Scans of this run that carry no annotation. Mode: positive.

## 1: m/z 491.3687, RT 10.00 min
107.0968  9; 109.0616  8; 119.0844  9; 125.0604  8; 127.0677  8; 135.1120  7; 139.0535  9; 159.1035  6; 163.1099  7; 181.1190  5; 191.1035  5; 209.1215  8; 233.1132  5; 235.1357  5; 283.2922  5; 363.1749  5; 489.2987  7; 491.3696  100.

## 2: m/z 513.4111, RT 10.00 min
98.0660  6; 133.1270  6; 153.1287  7; 157.1004  6; 163.0729  6; 165.0892  8; 166.1304  6; 167.1048  21; 168.1083  8; 189.1064  6; 193.1202  6; 210.1189  12; 255.2360  7; 259.1304  11; 413.2964  6; 510.4104  10; 511.3903  18; 513.4071  100.

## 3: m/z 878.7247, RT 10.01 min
209.1596  7; 271.2620  11; 309.2766  100; 310.2334  8; 310.2805  26; 315.2900  10; 337.1017  8; 353.3104  7; 393.2249  7; 401.3539  8; 533.0453  10; 533.3764  52; 534.3789  22; 535.3924  22; 678.5947  11; 875.6104  8; 875.6631  9; 878.7155  33.

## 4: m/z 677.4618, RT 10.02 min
199.1688  7; 227.1252  6; 306.1471  5; 337.1028  62; 338.1091  6; 339.1137  5; 341.3099  10; 356.2101  5; 365.1344  100; 366.1334  18; 367.1359  6; 373.2257  6; 484.4113  6; 498.3669  5; 505.3419  5; 674.4687  7; 675.4770  21; 675.5231  7.

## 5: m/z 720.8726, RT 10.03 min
117.0906  100; 157.1223  62; 175.1308  96; 186.1211  53; 233.1731  54; 283.2627  51; 284.2623  48; 291.2151  68; 389.2546  43; 429.2734  33; 447.2940  56; 505.3354  44; 563.3764  41; 621.4073  34; 682.5001  43; 717.4836  64; 718.4597  32; 718.5222  33.

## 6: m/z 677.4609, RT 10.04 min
109.1003  4; 175.1020  4; 217.1674  4; 249.1432  4; 279.1145  6; 281.2473  6; 337.1017  60; 338.1130  12; 347.2514  5; 365.1349  100; 366.1352  30; 483.3988  6; 519.3708  9; 639.4816  5; 643.3756  4; 674.4485  7; 675.4682  15; 677.4693  31.

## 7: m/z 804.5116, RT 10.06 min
251.0175  13; 269.0262  14; 283.2615  42; 313.0238  15; 341.0105  100; 359.0230  69; 360.0273  20; 365.1323  15; 381.1477  13; 397.0794  13; 415.0876  16; 453.1350  21; 471.1456  36; 527.2144  36; 583.2713  23; 800.5696  12; 801.0414  22; 801.5352  17.

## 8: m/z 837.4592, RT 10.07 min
133.0869  4; 175.1350  4; 233.1723  3; 265.2533  3; 309.2800  20; 310.2762  4; 311.2915  7; 335.2927  3; 365.1317  3; 538.2696  3; 725.3252  3; 781.4010  4; 782.3947  4; 834.5574  3; 834.7026  4; 835.4751  20; 835.5601  4; 837.4579  100.

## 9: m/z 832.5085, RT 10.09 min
279.0880  18; 309.2749  81; 310.2779  35; 335.1484  15; 367.0252  17; 379.1335  18; 409.2209  14; 425.0670  19; 437.2217  14; 453.1356  19; 481.2085  22; 509.2763  14; 537.2698  96; 538.2710  34; 611.3450  14; 639.3331  100; 640.3452  39; 829.6228  20.

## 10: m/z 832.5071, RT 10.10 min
279.0846  13; 309.2780  100; 310.2815  13; 367.0388  12; 369.0070  27; 381.1581  13; 397.0770  14; 407.1304  19; 409.2260  14; 481.2164  27; 537.1936  12; 537.2702  60; 538.2714  17; 583.2668  14; 639.3345  50; 640.3476  24; 829.6384  18; 830.6299  17.

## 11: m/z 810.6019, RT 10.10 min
99.0796  11; 115.0739  23; 117.0896  22; 157.1201  14; 175.1329  28; 186.1211  13; 215.1462  15; 233.1760  20; 273.1806  12; 283.2620  100; 284.2646  22; 331.2432  11; 365.1340  19; 621.4091  12; 807.5633  17; 808.5934  54; 808.6884  86; 810.6046  20.

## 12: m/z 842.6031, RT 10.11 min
157.1207  32; 175.1330  62; 186.1287  25; 233.1744  70; 302.2002  41; 309.2193  27; 349.2547  25; 447.2827  30; 621.4135  29; 795.5449  25; 838.4616  80; 839.4746  50; 839.5609  40; 839.6586  60; 840.1223  35; 840.4585  29; 840.6414  31; 842.6039  100.

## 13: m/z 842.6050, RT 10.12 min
115.0762  47; 117.0912  49; 157.1211  29; 175.1309  76; 186.1257  60; 215.1435  41; 233.1738  77; 244.1646  28; 291.2166  28; 302.2065  44; 447.2937  36; 679.4526  31; 727.4236  35; 838.4612  100; 839.4687  76; 839.6508  46; 840.4688  47; 842.6045  80.

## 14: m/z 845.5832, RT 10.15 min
117.0920  26; 157.1214  28; 186.1229  30; 215.1441  37; 233.1695  29; 244.1633  34; 291.2169  30; 331.2279  27; 505.3338  42; 621.4147  30; 679.4588  36; 737.4865  26; 842.1015  71; 842.6061  63; 843.1088  47; 843.5626  24; 843.6047  28; 845.5834  100.

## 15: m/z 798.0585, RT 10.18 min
135.1026  10; 157.1203  12; 175.1331  24; 200.1181  12; 229.1364  11; 233.1714  13; 235.1550  14; 287.1961  11; 337.0989  12; 355.0266  12; 435.2809  11; 483.3500  13; 506.3499  10; 778.5355  10; 780.6307  28; 795.5082  14; 795.6367  100; 796.5276  14.

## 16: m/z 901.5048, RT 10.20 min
139.0844  5; 141.0910  3; 283.2606  4; 284.2681  6; 291.2122  4; 365.1394  5; 377.2027  4; 561.2819  5; 635.3290  4; 897.6763  5; 898.6212  4; 898.6783  8; 898.7504  4; 899.4979  6; 899.5844  5; 899.6586  4; 899.7448  5; 901.5029  100.

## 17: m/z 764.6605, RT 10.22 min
93.0673  3; 149.0602  3; 183.2086  4; 238.1600  3; 251.1264  3; 263.2046  3; 265.1728  3; 283.2624  100; 284.2653  25; 309.2370  3; 325.1964  4; 337.1035  22; 589.3832  4; 761.4704  5; 761.5123  9; 762.4837  4; 762.5476  4; 764.6497  16.

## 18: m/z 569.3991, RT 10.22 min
117.0897  22; 135.1187  17; 151.1132  15; 183.1011  69; 195.1013  59; 209.1138  14; 213.1134  29; 259.1688  38; 277.1789  43; 278.1802  14; 279.1842  14; 295.1889  100; 309.2784  17; 317.1715  23; 389.2456  15; 390.2650  18; 447.2953  19; 505.3549  14.

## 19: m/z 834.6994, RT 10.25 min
115.0737  14; 117.0913  30; 157.1211  9; 175.1307  16; 233.1734  34; 309.2777  100; 310.2820  26; 311.2902  12; 349.2527  7; 369.0098  7; 621.4056  8; 679.4588  15; 735.3964  17; 737.5109  8; 831.6148  8; 832.5714  8; 832.6378  8; 834.6998  19.

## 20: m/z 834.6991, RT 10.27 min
99.0795  8; 115.0745  12; 117.0903  24; 157.1216  12; 175.1318  32; 215.1616  6; 233.1724  20; 291.2174  9; 309.2772  100; 310.2797  22; 311.2891  10; 389.2553  10; 505.3218  8; 517.3917  10; 679.4636  8; 831.5706  8; 832.6495  8; 834.6978  36.

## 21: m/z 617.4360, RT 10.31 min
124.0869  11; 169.1531  7; 184.8833  7; 233.1815  6; 277.1701  6; 291.1230  7; 291.1921  12; 311.2840  8; 317.1758  7; 331.1411  8; 333.1700  24; 361.1942  7; 410.3556  6; 427.3705  6; 547.3928  6; 559.4329  6; 615.4160  28; 617.4351  100.

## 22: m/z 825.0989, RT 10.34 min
117.0891  83; 157.1211  74; 175.1325  100; 203.1295  91; 215.1539  53; 229.1392  51; 233.1723  60; 251.1784  51; 291.2139  68; 325.2680  64; 475.2824  60; 493.3428  57; 509.3972  91; 533.3334  59; 821.4553  99; 822.5709  97; 822.6308  52; 823.5664  74.

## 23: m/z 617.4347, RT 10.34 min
101.0593  5; 133.0812  5; 155.0714  5; 177.1098  6; 195.1403  5; 207.0956  8; 212.1001  5; 221.1081  5; 270.2492  5; 287.1613  6; 311.2889  10; 331.1540  8; 333.1617  24; 335.2167  5; 361.1912  6; 554.3837  5; 615.4219  21; 617.4354  100.

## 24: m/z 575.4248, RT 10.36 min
123.0363  12; 135.1151  11; 162.1141  8; 179.1096  7; 201.0935  7; 233.1124  11; 235.1326  8; 261.1065  11; 277.2136  7; 293.1762  11; 317.1713  30; 318.1764  9; 319.1885  100; 320.1903  20; 337.1100  15; 365.1287  12; 572.0501  10; 573.4199  25.

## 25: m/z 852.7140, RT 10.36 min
118.0946  6; 133.0861  6; 209.1260  7; 275.1563  6; 283.1741  13; 283.2618  100; 284.2679  35; 291.1967  8; 321.2482  6; 446.3552  6; 543.3940  6; 621.5203  6; 782.5701  8; 849.4882  7; 849.6918  8; 850.4932  8; 850.5938  9; 852.7080  27.

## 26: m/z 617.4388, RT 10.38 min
95.0830  3; 169.0147  3; 175.1142  3; 260.1806  4; 311.3014  3; 317.1581  3; 331.1544  6; 333.1652  30; 334.1702  3; 335.1794  7; 335.2155  7; 345.2016  4; 411.3557  7; 479.3632  3; 596.5016  3; 614.4017  3; 615.4117  10; 617.4388  100.

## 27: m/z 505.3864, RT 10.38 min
123.1167  5; 135.0788  5; 153.0825  3; 169.0817  4; 185.8910  4; 291.1869  5; 332.0681  3; 337.1064  4; 343.2596  6; 354.2778  5; 367.1342  4; 384.1997  6; 387.3518  4; 413.3355  4; 447.3430  4; 503.3616  7; 505.3843  100.

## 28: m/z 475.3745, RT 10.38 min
80.9433  7; 93.0639  7; 121.1010  7; 133.0995  9; 157.1189  7; 165.1269  6; 170.0198  8; 171.1366  21; 191.1039  100; 192.0568  8; 192.1168  9; 203.1776  6; 256.1699  7; 273.1152  8; 337.1043  11; 339.1123  6; 418.3348  7; 475.3695  15.

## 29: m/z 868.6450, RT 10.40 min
117.0915  56; 157.1241  22; 159.1365  30; 175.1340  100; 215.1619  21; 233.1746  64; 244.1663  24; 250.2059  21; 273.1802  23; 291.2153  19; 328.7507  20; 349.2546  18; 447.2920  31; 447.3256  19; 563.3792  20; 708.6481  42; 865.6008  20; 868.6461  45.

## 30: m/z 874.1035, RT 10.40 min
117.0933  39; 157.1216  24; 175.1317  22; 215.1646  23; 233.1742  39; 244.1626  29; 273.1852  32; 291.2144  24; 389.2459  33; 447.2899  27; 505.3383  36; 795.5426  30; 796.5504  21; 870.6287  25; 871.1195  58; 871.6285  83; 872.1292  49; 874.0991  100.

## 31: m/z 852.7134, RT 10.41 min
109.0996  5; 113.0570  4; 127.1122  5; 133.0834  6; 183.1054  4; 282.3135  5; 283.2626  100; 284.2684  11; 293.2097  6; 305.2579  4; 327.2892  4; 555.3809  5; 565.4197  6; 568.2792  6; 848.6107  7; 849.6913  6; 850.6018  4; 852.7223  25.

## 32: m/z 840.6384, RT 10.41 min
101.0990  77; 115.0753  73; 117.0907  52; 157.1248  91; 207.1376  45; 215.1593  78; 227.2005  100; 273.1823  68; 291.2147  50; 312.2933  47; 366.2656  46; 386.7864  48; 433.2294  48; 737.5035  48; 837.5606  47; 837.7348  45; 838.6003  53; 838.6621  68.

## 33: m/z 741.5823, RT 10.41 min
113.1336  5; 175.1311  8; 245.1382  6; 265.1469  6; 277.2146  8; 301.2054  5; 309.2800  14; 320.1932  6; 333.2010  6; 401.3046  6; 425.1923  5; 443.5285  5; 483.2937  6; 621.4172  7; 707.5093  6; 737.6198  5; 739.5739  21; 741.5848  100.

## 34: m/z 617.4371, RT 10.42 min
113.0596  2; 167.1049  2; 174.1062  1; 227.1381  2; 235.1624  1; 265.1317  2; 311.2895  3; 331.1532  6; 333.1669  6; 334.1697  5; 335.1792  3; 343.2131  2; 361.1818  1; 459.3368  2; 545.8674  2; 549.4143  2; 615.4188  10; 617.4352  100.

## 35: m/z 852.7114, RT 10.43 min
133.0979  5; 175.1381  5; 237.1289  4; 281.2511  4; 283.2625  100; 284.2649  24; 305.1701  4; 337.1026  4; 398.3739  4; 399.2341  4; 439.3342  4; 444.3097  4; 484.3317  5; 507.4052  4; 849.4899  4; 850.5182  7; 850.6559  4; 852.7083  25.

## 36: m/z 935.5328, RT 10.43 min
149.1305  4; 216.1643  4; 226.9564  5; 284.2536  5; 353.2387  5; 365.1397  6; 461.3894  4; 535.3873  5; 581.2159  6; 618.4464  4; 756.5382  5; 822.5015  5; 911.6467  4; 932.6853  5; 933.5025  7; 933.6303  7; 933.7228  9; 935.5316  100.

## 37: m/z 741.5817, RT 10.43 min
115.0673  10; 118.0895  9; 135.0826  13; 195.0633  9; 294.2128  9; 312.2343  10; 338.1172  18; 382.2785  16; 427.2325  8; 485.2962  10; 487.2951  13; 608.4417  9; 738.5003  10; 738.5432  10; 739.4885  10; 739.5500  15; 739.5797  21; 741.5825  100.

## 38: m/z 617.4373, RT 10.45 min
124.0891  3; 177.1231  2; 213.1621  4; 239.1469  3; 256.2397  2; 311.2939  4; 333.1657  21; 334.1710  6; 347.2323  2; 361.2435  2; 383.3803  3; 439.3057  2; 459.3399  3; 475.3459  2; 517.3818  3; 614.4972  2; 615.4167  12; 617.4380  100.

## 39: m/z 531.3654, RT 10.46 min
107.0853  10; 112.1250  7; 125.0598  6; 157.1032  8; 167.0736  6; 177.1301  5; 178.1646  9; 185.1471  13; 217.1443  9; 235.1277  9; 247.1355  8; 275.1428  8; 277.1707  7; 329.2650  11; 375.2840  10; 376.2904  8; 465.3747  6; 531.3701  100.

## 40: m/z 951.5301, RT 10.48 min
117.0934  6; 119.1005  5; 163.1488  5; 433.0587  5; 596.2404  5; 601.4487  4; 652.3367  10; 671.4349  5; 755.4090  5; 795.5493  5; 874.1250  5; 889.6945  5; 947.6946  11; 948.6802  8; 948.7370  6; 949.5399  19; 949.6913  8; 951.5331  100.

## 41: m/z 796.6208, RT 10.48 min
151.1135  16; 199.1822  14; 209.1119  14; 227.1991  100; 228.2103  18; 262.2491  25; 264.1673  16; 309.2723  17; 311.2945  15; 329.1776  15; 339.2555  14; 357.2039  16; 417.2281  15; 491.2739  14; 727.4656  14; 793.4975  19; 793.6009  22; 794.6041  17.

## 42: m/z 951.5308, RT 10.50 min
117.0927  5; 145.0976  7; 159.1146  6; 191.1052  7; 245.2293  6; 291.2633  5; 308.2712  6; 337.0993  7; 423.3602  6; 621.4117  6; 686.3524  6; 823.5489  6; 873.6003  12; 874.0971  14; 895.4681  6; 949.5580  24; 949.7144  8; 951.5273  100.

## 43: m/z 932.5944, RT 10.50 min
113.0584  17; 393.0095  25; 395.0237  72; 411.0167  27; 413.0333  100; 414.0382  18; 467.0827  29; 469.0960  73; 524.1509  13; 525.1562  62; 579.2056  12; 581.2218  30; 582.2160  13; 655.2925  14; 709.3500  16; 711.3539  27; 841.4943  17; 929.6801  13.

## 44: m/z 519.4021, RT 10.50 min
107.9655  8; 123.0829  9; 125.0583  10; 151.1148  7; 171.1520  8; 187.1476  6; 218.0848  6; 233.1134  10; 235.0815  6; 235.1288  100; 236.1433  7; 261.1207  6; 289.1738  7; 297.2765  10; 464.2787  6; 516.4601  6; 517.3359  6; 517.3810  20.

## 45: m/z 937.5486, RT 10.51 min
226.9514  1; 307.2626  2; 395.0179  3; 396.0255  1; 413.0347  4; 414.0404  2; 469.0949  3; 525.1609  1; 526.1682  2; 527.1573  1; 582.2202  1; 767.4196  2; 843.5204  1; 881.4969  1; 933.6250  1; 935.5340  32; 935.7549  1; 937.5490  100.

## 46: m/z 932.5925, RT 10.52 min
393.0072  35; 395.0237  99; 396.0283  29; 411.0185  29; 413.0325  93; 414.0400  15; 467.0818  52; 469.0971  89; 470.0988  27; 523.1428  25; 525.1583  100; 526.1627  23; 579.2000  15; 581.2206  32; 655.2926  30; 711.3613  31; 712.3591  21; 841.4901  27.

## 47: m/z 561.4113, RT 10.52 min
123.1197  6; 133.0816  4; 133.1038  3; 186.1373  4; 200.1596  3; 234.1171  3; 255.2325  4; 275.1287  3; 276.1750  3; 287.1635  3; 290.1825  3; 309.2426  3; 309.3263  4; 310.3185  3; 454.2362  3; 559.3896  9; 559.5190  27; 561.4116  100.

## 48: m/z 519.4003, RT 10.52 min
82.0743  7; 119.0822  6; 133.0988  6; 146.9992  8; 151.1163  6; 166.7902  5; 213.1837  13; 221.1145  5; 223.0879  6; 233.1136  31; 234.1170  13; 235.1285  100; 236.1294  27; 237.1353  15; 283.2638  5; 517.3235  7; 517.3806  28; 519.3989  33.

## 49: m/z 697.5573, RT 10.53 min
163.0762  8; 183.0994  8; 205.0878  8; 227.1279  9; 261.1441  9; 267.1532  9; 334.1765  8; 377.2554  8; 387.2495  9; 388.2557  10; 415.2090  8; 417.2336  9; 511.3896  9; 545.4076  8; 629.4611  11; 665.4940  12; 695.5460  31; 697.5535  100.

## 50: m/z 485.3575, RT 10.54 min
89.0207  9; 101.0586  7; 111.0410  7; 133.0906  10; 134.1042  8; 135.1145  9; 165.1284  8; 191.0379  7; 201.0876  69; 203.0883  8; 219.0943  6; 240.2697  15; 394.4348  6; 483.3860  5; 485.3546  100.

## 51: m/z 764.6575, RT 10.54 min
283.2607  100; 284.2645  20; 764.6567  13.

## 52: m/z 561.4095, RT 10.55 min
100.1042  5; 120.0900  5; 124.0884  5; 143.0839  5; 217.1219  6; 228.2006  5; 249.1448  5; 255.2386  9; 256.2307  5; 275.1222  15; 276.1286  5; 277.1312  5; 291.1978  5; 303.1895  5; 547.4670  5; 559.4104  14; 559.5143  57; 561.4104  100.

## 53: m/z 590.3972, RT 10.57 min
307.1866  41; 317.1674  14; 329.1927  14; 351.2265  15; 360.7662  15; 389.2529  58; 438.7899  16; 447.2901  40; 448.2927  23; 505.3308  16; 506.3326  19; 563.3746  19; 564.3748  16; 587.4237  39; 587.5374  66; 588.4440  44; 588.5510  48; 590.3979  100.

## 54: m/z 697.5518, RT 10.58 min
113.1060  7; 175.1123  8; 177.1121  6; 209.1140  8; 209.1495  9; 256.2337  7; 283.1144  5; 314.2694  11; 326.2892  6; 375.2148  6; 415.2109  12; 417.2274  10; 667.8027  7; 694.5109  11; 694.5501  7; 695.4799  12; 695.5369  19; 697.5545  100.

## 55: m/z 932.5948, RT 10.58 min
395.0239  72; 396.0278  11; 411.0257  13; 413.0364  100; 414.0350  15; 451.0824  16; 467.0787  7; 469.0988  66; 470.0989  16; 523.1365  6; 525.1606  65; 526.1627  18; 581.2241  22; 617.4400  6; 655.2963  19; 656.2948  8; 711.3590  21; 841.4964  13.

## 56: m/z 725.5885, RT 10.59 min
115.0748  7; 117.0910  14; 157.1210  9; 175.1322  14; 186.1266  7; 215.1470  6; 244.1680  7; 284.2616  6; 389.2497  16; 447.2907  15; 505.3318  5; 563.3790  8; 564.3812  7; 621.4214  8; 622.4192  5; 679.4560  9; 723.5780  5; 725.5901  100.

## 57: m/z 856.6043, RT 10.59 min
87.0454  15; 115.0761  27; 117.0900  69; 157.1229  20; 159.1368  16; 175.1290  50; 186.1246  21; 200.1189  37; 233.1773  35; 407.3008  19; 540.4141  16; 541.4125  13; 853.6310  34; 853.7286  31; 854.1350  22; 854.6343  100; 854.7355  17; 856.5984  37.

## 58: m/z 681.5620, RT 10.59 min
95.0858  3; 127.0740  3; 139.1128  5; 199.1677  20; 200.1705  4; 337.1034  52; 338.1066  9; 362.2430  3; 365.1348  100; 366.1372  27; 368.1429  3; 369.2386  3; 617.4436  3; 678.5911  4; 679.4915  6; 679.5483  7; 679.5874  4; 681.5620  45.

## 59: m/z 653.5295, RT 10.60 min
189.1348  3; 231.2096  3; 281.2095  2; 297.1748  2; 319.2926  3; 337.1042  100; 338.1057  19; 345.2441  2; 357.2626  2; 361.2350  4; 369.1897  2; 401.2280  2; 411.3562  6; 465.3856  3; 585.4297  2; 651.4713  8; 651.5101  11; 653.5324  38.

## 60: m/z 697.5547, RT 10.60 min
153.0960  7; 165.0897  9; 249.1489  8; 300.2922  8; 309.2755  10; 327.2257  7; 377.2263  19; 387.2465  13; 388.2484  8; 398.2907  7; 411.2865  6; 415.2073  11; 417.2172  10; 441.3344  9; 694.5319  6; 695.4867  7; 695.5356  18; 697.5560  100.

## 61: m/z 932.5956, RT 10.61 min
367.0348  12; 395.0210  61; 413.0341  100; 414.0383  17; 431.0378  12; 469.0985  38; 470.1017  15; 525.1605  74; 526.1695  19; 581.2266  17; 582.2163  10; 655.2995  34; 711.3640  17; 712.3555  13; 841.4955  18; 842.5146  15; 929.6605  18; 930.6827  13.

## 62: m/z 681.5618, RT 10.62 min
87.0446  2; 123.0582  3; 151.1116  2; 199.1708  10; 267.2207  2; 296.1705  2; 337.1028  42; 338.1048  13; 365.1355  100; 366.1411  22; 367.1365  4; 368.1340  2; 369.2502  2; 613.4727  2; 678.5760  2; 678.6144  2; 679.5424  4; 681.5615  49.

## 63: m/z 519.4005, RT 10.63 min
107.0819  6; 217.1215  5; 233.0764  4; 233.1019  6; 234.1239  5; 235.1306  100; 236.1367  11; 255.2302  5; 263.1599  4; 265.1391  4; 501.3725  5; 502.5596  4; 517.3863  15; 517.4431  6; 519.4014  77.

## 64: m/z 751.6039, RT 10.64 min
103.0765  6; 169.1179  6; 227.1281  7; 252.8727  6; 307.1945  5; 309.2804  17; 310.2800  15; 311.2877  14; 312.2960  5; 337.0973  7; 351.1831  6; 363.2265  8; 401.2226  5; 425.3081  5; 749.5139  26; 749.5965  18; 750.0011  6; 751.6071  100.

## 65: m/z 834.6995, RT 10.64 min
177.1124  10; 179.1050  4; 183.2096  5; 204.1528  5; 239.1487  4; 309.2784  100; 310.2811  29; 315.2946  5; 353.2979  4; 519.3945  5; 630.4437  5; 634.5742  5; 635.5771  4; 636.4821  5; 831.5753  4; 831.6383  5; 832.6029  6; 834.6987  17.

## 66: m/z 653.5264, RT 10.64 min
95.0495  3; 111.0774  2; 146.1080  2; 153.1295  2; 165.1298  3; 187.0812  3; 209.1128  3; 251.1581  2; 337.1027  100; 338.1049  21; 345.2051  2; 361.2378  4; 362.2358  2; 401.2297  5; 411.3567  3; 651.5048  7; 651.5591  4; 653.5344  20.

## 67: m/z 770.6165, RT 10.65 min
185.1336  7; 229.1525  7; 241.2114  7; 249.1511  7; 249.1761  10; 260.2339  7; 284.2686  11; 293.1541  7; 350.2683  8; 411.3506  9; 533.4167  9; 555.3925  8; 607.4556  7; 629.4130  10; 767.5529  8; 767.5899  16; 768.6143  16; 770.6157  100.

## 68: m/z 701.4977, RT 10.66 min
177.0873  9; 264.2281  8; 281.2672  9; 309.2781  80; 310.2839  21; 311.2947  22; 417.2208  28; 419.2820  10; 445.2550  10; 543.4002  11; 545.4077  11; 630.4186  9; 631.3981  9; 697.5613  15; 698.5686  39; 699.4995  49; 699.5493  32; 701.4979  100.

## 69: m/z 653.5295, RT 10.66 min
149.1273  2; 209.1121  2; 262.2510  2; 300.2868  3; 325.2158  2; 337.0548  2; 337.1022  100; 338.1047  18; 339.1093  3; 345.2541  2; 361.2343  3; 401.2276  4; 411.3614  2; 650.4554  2; 651.5239  6; 653.5265  17.

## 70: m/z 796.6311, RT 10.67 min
149.0566  9; 157.1207  9; 195.1317  9; 207.1359  11; 226.9490  9; 278.2599  15; 311.2902  21; 323.1371  10; 337.1110  10; 415.2331  9; 485.3625  9; 539.4400  15; 629.4302  11; 663.5292  10; 777.5491  9; 793.5717  27; 794.6334  12; 796.6359  100.

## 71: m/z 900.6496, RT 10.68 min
159.1363  39; 175.1328  29; 233.1729  77; 244.1629  28; 309.2447  22; 331.2359  27; 349.2566  23; 389.2773  25; 407.2955  21; 561.4116  32; 616.4706  24; 790.5867  30; 896.6736  22; 897.6802  37; 898.1631  29; 898.6588  62; 899.1324  28; 900.6443  100.

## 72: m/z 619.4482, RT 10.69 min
166.0964  9; 167.0318  9; 173.1342  9; 184.0640  10; 209.0745  23; 223.0990  10; 225.1588  10; 229.1547  9; 251.1167  10; 252.1263  16; 311.2057  11; 335.1824  16; 373.3081  9; 381.3636  9; 418.3320  11; 525.4468  11; 617.4389  59; 619.4442  100.

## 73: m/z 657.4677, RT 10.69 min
282.2825  11; 309.2782  21; 311.2881  10; 345.1760  10; 345.2404  29; 359.2501  11; 363.2623  13; 375.2533  11; 401.2304  100; 402.2312  23; 411.3676  17; 554.3669  10; 592.4624  12; 653.5340  11; 654.5358  31; 655.4395  14; 655.5194  19; 657.4702  53.

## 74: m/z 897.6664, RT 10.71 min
115.0772  24; 117.0902  71; 157.1228  47; 175.1332  86; 176.1394  29; 186.1229  23; 215.1425  30; 215.1600  22; 233.1744  100; 291.2125  33; 299.7294  29; 307.2617  33; 360.2520  23; 732.5345  24; 853.5807  22; 894.7184  38; 895.7274  33; 897.6712  82.

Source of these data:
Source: Homo sapiens
Acquired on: maXis
Study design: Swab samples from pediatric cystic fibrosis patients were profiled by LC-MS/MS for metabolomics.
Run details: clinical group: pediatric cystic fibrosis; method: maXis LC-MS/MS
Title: Pediatric CF samples
MassIVE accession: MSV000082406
